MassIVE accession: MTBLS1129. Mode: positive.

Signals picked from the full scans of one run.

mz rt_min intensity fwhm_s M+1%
836.610 8.14 4.7e3 17 -
283.265 8.14 4.4e3 3 -
848.542 8.14 4.3e3 5 26
378.209 8.14 4.2e3 4 25
743.547 8.14 4.2e3 4 -
400.304 8.14 4.1e3 40 -
537.339 8.15 3.3e4 40 27
804.839 8.15 3.1e4 2 6
788.563 8.15 2.7e4 1 -
752.521 8.15 1.9e4 6 32
834.594 8.15 1.8e4 32 -
814.570 8.15 1.6e4 3 32
790.559 8.15 1.2e4 8 27
413.266 8.15 1.1e4 7 -
789.557 8.15 1.1e4 2 -
745.477 8.15 1.1e4 5 -
742.531 8.15 9.8e3 32 -
783.072 8.15 9.6e3 2 -
802.532 8.15 8.5e3 3 -
856.574 8.15 7.8e3 7 32
450.291 8.15 7.3e3 81 -
835.660 8.15 6.5e3 15 -
876.569 8.15 5.3e3 7 44
816.580 8.15 5.2e3 3 -
771.498 8.15 5.2e3 27 -
808.872 8.15 4.7e3 2 -
266.254 8.15 4.4e3 3 -
818.599 8.15 4.3e3 18 -
220.023 8.15 3.9e3 4 -
681.571 8.15 8.9e3 3 42
794.584 8.15 7.9e3 2 29
822.527 8.15 5.3e3 35 29
713.446 8.15 4.5e3 9 -
136.021 8.16 5.5e3 167 -
357.137 8.18 7.7e3 73 -
792.580 8.18 7.7e3 9 -
425.214 8.18 6.9e3 61 -
651.564 8.18 5.4e3 4 43
197.173 8.18 2.0e4 90 -
383.203 8.19 9.5e3 20 -
794.593 8.19 4.3e3 9 -
220.026 8.19 4.3e3 9 -
512.502 8.20 2.0e4 4 32
719.627 8.20 5.0e3 4 -
788.612 8.21 1.7e4 14 -
310.310 8.22 2.7e4 3 21
730.535 8.22 6.5e3 3 -
427.311 8.22 5.2e3 3 -
284.295 8.23 3.3e4 3 16
359.241 8.23 6.6e3 46 -
285.297 8.23 5.9e3 4 -
473.300 8.23 1.3e4 3 25
451.317 8.23 1.2e4 3 23
494.565 8.24 7.1e3 4 37
229.140 8.25 7.9e3 29 -
730.523 8.26 4.7e3 7 -
406.266 8.26 5.5e3 3 -
166.104 8.28 5.5e3 55 -
354.285 8.29 7.1e3 57 -
236.073 8.29 5.6e3 5 -
516.388 8.29 4.1e3 19 -
336.326 8.30 5.6e3 3 -
723.522 8.31 4.6e3 5 -
247.167 8.31 4.0e3 11 -
261.130 8.32 6.5e3 56 -
785.583 8.33 3.1e4 25 -
406.268 8.34 5.5e3 10 -
236.070 8.36 5.4e3 3 -
312.090 8.37 5.2e3 4 18
341.304 8.37 4.7e3 3 -
220.026 8.37 4.7e3 9 -
633.149 8.39 5.4e3 2 61
149.082 8.39 4.8e3 123 -
371.100 8.39 4.0e3 3 -
220.023 8.39 4.0e3 4 -
355.068 8.39 3.9e3 3 37
229.139 8.39 7.8e3 8 -
768.574 8.39 4.0e3 11 -
217.104 8.41 6.4e3 37 -
236.070 8.42 5.8e3 5 -
522.595 8.45 9.6e3 4 37
685.433 8.45 4.3e3 15 46
776.583 8.45 5.0e3 3 -
732.553 8.46 4.0e4 21 31
737.513 8.47 4.4e3 4 47
663.452 8.48 1.1e4 14 -
567.375 8.48 4.4e3 4 34
688.533 8.49 1.6e4 4 -
689.548 8.49 9.6e3 6 27
693.490 8.49 7.8e3 4 36
261.130 8.50 6.5e3 7 -
644.507 8.50 1.8e4 4 34
304.302 8.51 3.7e4 2 -
279.094 8.51 3.6e4 1 -
209.202 8.51 2.0e4 2 -
284.297 8.51 2.0e4 2 -
332.334 8.51 1.7e4 1 -
366.375 8.51 7.8e3 2 -
316.930 8.51 6.3e3 3 -
167.994 8.51 5.2e3 1 -
382.314 8.51 4.0e3 2 -
649.462 8.51 1.3e4 4 37
605.437 8.52 2.4e4 3 31
600.483 8.52 2.0e4 3 32
229.139 8.52 8.5e3 22 -
561.412 8.52 2.8e4 4 29
556.457 8.52 1.8e4 3 32
427.303 8.52 5.2e3 25 -
584.485 8.52 4.2e3 4 39
517.385 8.53 1.7e4 4 30
473.360 8.53 5.3e3 4 25
512.428 8.53 5.2e3 4 32
540.463 8.53 3.9e3 4 31
236.073 8.53 5.9e3 3 -
413.473 8.59 7.4e3 2 -
429.239 8.59 4.0e3 3 29
149.023 8.60 9.9e3 4 -
236.073 8.60 4.7e3 2 -
261.130 8.63 5.5e3 29 -
788.604 8.65 5.4e3 3 -
401.343 8.65 5.3e3 3 27
234.040 8.66 1.8e4 152 14
220.026 8.66 5.1e3 2 -
248.055 8.66 3.9e3 17 -
550.628 8.67 6.2e3 5 41
459.299 8.67 5.7e3 3 33
788.616 8.69 5.3e3 5 -
166.101 8.72 4.7e3 3 -
220.026 8.73 5.1e3 5 -
236.073 8.74 3.9e3 3 18
166.105 8.74 4.9e3 7 -
166.106 8.80 4.5e3 3 -
166.101 8.83 4.8e3 9 -
312.326 8.84 8.0e3 4 23
220.026 8.88 4.7e3 11 -
520.508 8.91 9.0e3 8 37
209.203 9.00 2.3e4 2 -
284.297 9.00 2.1e4 2 -
393.213 9.00 1.3e4 2 -
478.336 9.00 1.2e4 3 -
310.311 9.00 7.6e3 2 -
280.097 9.00 6.8e3 2 -
167.992 9.00 5.4e3 2 -
212.071 9.00 4.1e3 2 -
808.579 9.02 4.7e3 40 -
220.023 9.11 4.1e3 5 17
220.026 9.14 4.5e3 5 -
220.023 9.24 4.7e3 6 -
147.931 9.26 1.5e4 74 3
220.026 9.29 4.3e3 4 -
149.931 9.32 1.4e4 81 3
220.023 9.33 4.3e3 2 -
185.114 9.34 3.9e3 28 -
220.023 9.41 4.6e3 4 -
166.105 9.44 4.8e3 8 -
284.296 9.50 2.2e4 2 -
316.933 9.50 9.5e3 2 -
310.314 9.50 8.5e3 2 -
140.999 9.50 6.7e3 2 -
280.098 9.50 6.4e3 2 -
167.991 9.50 4.2e3 2 -
359.243 9.51 4.3e3 3 -
220.023 9.55 4.7e3 9 16
166.107 9.57 5.4e3 4 -
236.073 9.62 4.0e3 5 -
217.104 9.64 7.6e3 7 -
125.084 9.64 2.1e4 171 -
109.075 9.65 5.5e3 173 -
123.091 9.67 1.2e4 146 -
220.023 9.67 4.8e3 18 -
220.026 9.69 4.4e3 3 -
236.070 9.71 4.1e3 9 -
185.111 9.73 4.8e3 2 -
236.070 9.81 4.2e3 4 -
236.073 9.84 4.3e3 4 -
783.567 9.86 4.2e3 6 -
220.023 9.94 4.6e3 2 17
332.334 10.00 1.9e4 3 -
312.332 10.00 9.2e3 3 -
310.314 10.00 8.9e3 2 -
141.000 10.00 8.0e3 2 -
280.098 10.00 5.5e3 2 -
167.992 10.00 4.7e3 2 -
166.104 10.01 6.1e3 35 -
236.070 10.01 5.5e3 4 -
220.023 10.01 5.1e3 32 -
359.239 10.01 4.4e3 39 -
217.104 10.01 8.4e3 32 -
229.140 10.02 7.6e3 79 -
810.595 10.04 4.1e3 15 -
532.388 10.08 5.4e3 3 -
279.092 10.08 7.0e3 71 -
236.070 10.11 4.3e3 4 -
185.113 10.13 5.6e3 22 -
236.073 10.13 4.7e3 3 16
220.026 10.14 4.4e3 2 -
808.579 10.15 6.1e3 30 -
558.484 10.15 7.7e3 5 34
518.494 10.16 6.6e3 5 36
166.104 10.17 5.6e3 21 -
